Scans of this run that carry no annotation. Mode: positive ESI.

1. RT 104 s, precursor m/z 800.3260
280.0976,999
540.2117,252
540.7137,150
410.1543,134
345.0770,113
541.2126,72
281.0996,58
363.0872,55
410.6556,41
605.1880,34
283.1048,29

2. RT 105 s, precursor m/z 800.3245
280.0968,999
540.2120,220
540.7131,155
345.0757,111
410.1550,107
541.2139,70
410.6549,63
281.0984,50
363.0857,43
605.1887,30
261.1231,21

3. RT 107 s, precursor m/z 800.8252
280.0968,999
540.2107,200
540.7133,136
345.0761,93
410.1546,85
541.2108,75
281.0988,66
363.0876,44
410.6562,41
605.1887,32
283.1063,29

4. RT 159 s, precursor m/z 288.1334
261.0976,999
275.1133,634
123.0661,518
230.1156,506
245.1027,418
257.1027,339
229.1080,216
233.1030,193
201.1135,109
247.1180,103
110.0583,97
187.0975,61
232.0952,52
81.0439,50
202.1203,47
258.1109,44
246.1107,39
259.0828,38
111.0658,34
124.0734,34
181.0863,33
276.1210,32
130.0642,31
217.1071,29
247.0822,29
201.0778,25
151.0389,24
262.1066,24
259.1175,23
215.0927,21
123.0433,20

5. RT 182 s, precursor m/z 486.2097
196.0730,999
211.1446,152
197.0748,115
198.0530,54

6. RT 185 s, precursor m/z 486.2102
196.0731,999
211.1443,265
197.0748,106
198.0518,61
277.1547,54

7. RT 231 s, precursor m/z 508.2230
267.1105,999
264.1021,669
291.1447,86
386.1620,59
265.1025,58
245.1271,57
386.6636,49

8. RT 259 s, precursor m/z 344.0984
344.0976,999
139.0844,566
335.0927,276

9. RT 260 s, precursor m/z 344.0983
344.0973,999
139.0841,469
196.0935,220

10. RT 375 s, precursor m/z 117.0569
117.0569,999
89.0380,545
90.0453,340
91.0505,32
115.0532,22

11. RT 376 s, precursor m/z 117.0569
117.0572,999
89.0382,644
90.0455,350
91.0502,28

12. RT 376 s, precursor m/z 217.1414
159.0677,999
217.1418,257
160.0727,159
173.0833,98
172.0764,93

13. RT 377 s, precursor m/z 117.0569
117.0568,999
89.0381,697
90.0456,419
91.0506,35
115.0540,23

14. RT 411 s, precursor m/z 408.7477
279.1591,999
266.1066,140
284.1181,96
302.1270,81
263.1458,77
242.1760,61
280.1631,46
408.7476,43
74.0596,42
182.0852,37

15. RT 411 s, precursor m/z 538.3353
282.1675,999
279.1593,510
408.7469,171
409.2488,80
283.1707,77
263.1471,40
409.7498,24
280.1626,24

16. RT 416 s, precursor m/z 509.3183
282.1676,999
250.1409,240
283.1714,138
251.1438,35

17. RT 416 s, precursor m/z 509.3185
282.1672,999
250.1410,264
283.1703,122
251.1470,31

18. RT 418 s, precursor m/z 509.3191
282.1676,999
250.1416,295
283.1710,127
251.1447,34

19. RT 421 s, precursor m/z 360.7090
256.1378,999
247.1324,656
360.7072,496
325.0840,408
266.1068,107

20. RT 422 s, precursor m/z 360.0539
360.0537,999
256.1380,358
325.0855,252
247.1328,238
266.1076,48

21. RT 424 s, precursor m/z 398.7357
285.1590,999
214.0918,239
205.0866,148
294.1650,144
266.1071,129
221.0994,127
398.7354,115
286.1620,72
202.0928,71
276.1537,63
302.1288,62
284.1181,59
126.0551,48
102.0548,47
184.0807,41

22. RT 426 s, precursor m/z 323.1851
323.1852,999
182.0131,252
200.0235,125
259.1254,120
97.9911,118
243.1121,82
102.0543,81

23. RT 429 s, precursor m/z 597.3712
326.1937,999
294.1675,763
327.1969,165
295.1711,116

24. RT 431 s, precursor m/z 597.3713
326.1936,999
294.1674,753
327.1970,145
295.1707,111

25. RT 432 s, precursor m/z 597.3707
326.1936,999
294.1672,771
327.1970,166
295.1709,101

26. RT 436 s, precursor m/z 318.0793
318.0793,999
283.1097,186
282.1028,136
284.1120,34

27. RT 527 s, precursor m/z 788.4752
278.1514,999
279.1546,174
533.3134,129
534.3157,54
296.1624,45
530.3027,39
530.8056,36
412.2321,26

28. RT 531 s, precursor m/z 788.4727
278.1514,999
279.1549,157
533.3120,136
534.3163,47
296.1629,36
530.8057,32
530.3040,26

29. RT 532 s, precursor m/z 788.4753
278.1512,999
279.1547,186
533.3123,137
534.3149,52
296.1625,38
530.8060,31
411.7291,24
402.7233,22

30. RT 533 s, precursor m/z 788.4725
278.1512,999
279.1550,168
533.3120,127
534.3141,47
530.8037,40
296.1613,34
530.3025,23
402.7240,22

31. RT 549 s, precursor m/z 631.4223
256.1700,999
257.1730,174
258.1851,138

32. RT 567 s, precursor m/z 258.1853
258.1855,999
173.0837,403
256.1698,342
184.0759,156
186.0914,84
174.0876,82
144.0809,67
198.0917,53
185.0791,39
199.0975,32
187.0978,32
200.1062,24
145.0867,22
130.0652,17
172.0760,16
212.1072,8

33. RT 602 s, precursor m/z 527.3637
256.1700,999
272.2015,230
257.1726,184
226.2531,102
272.2581,92
258.1830,52

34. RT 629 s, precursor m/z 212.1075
212.1074,999
197.0837,457
196.0767,314
184.0769,189
198.0910,183
154.0656,121
210.0939,77
168.0820,63
173.0835,55

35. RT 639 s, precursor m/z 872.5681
306.1827,999
307.1863,191
589.3740,175
590.3770,69
324.1926,38
586.3657,34
586.8685,31
444.7703,20

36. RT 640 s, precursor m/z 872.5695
306.1825,999
307.1857,172
589.3741,166
590.3766,67
324.1937,40

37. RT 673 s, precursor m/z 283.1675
173.0835,999
184.0758,391
186.0916,210
198.0915,150
144.0808,109
174.0891,93
199.0989,85
200.1070,76
187.0985,57
172.0756,43
185.0798,43
212.1071,41
145.0879,25
130.0652,23

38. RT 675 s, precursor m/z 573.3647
298.1780,999
299.1811,146
286.2159,134
287.2206,43

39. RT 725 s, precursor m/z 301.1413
301.1409,999
173.0835,172
186.0910,50
174.0874,23

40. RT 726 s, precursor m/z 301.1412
301.1417,999
173.0839,131
186.0910,40
174.0893,21
260.2012,21

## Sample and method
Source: Burkholderia
Mass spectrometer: impact
Medium: LB
Strain: Burkholderia ambifaria H14274
Time: 48 h
Extract: ethyl acetate
Title: Burkholderia trimethoprim LB
Keywords: Burkholderia, Trimethoprim
MassIVE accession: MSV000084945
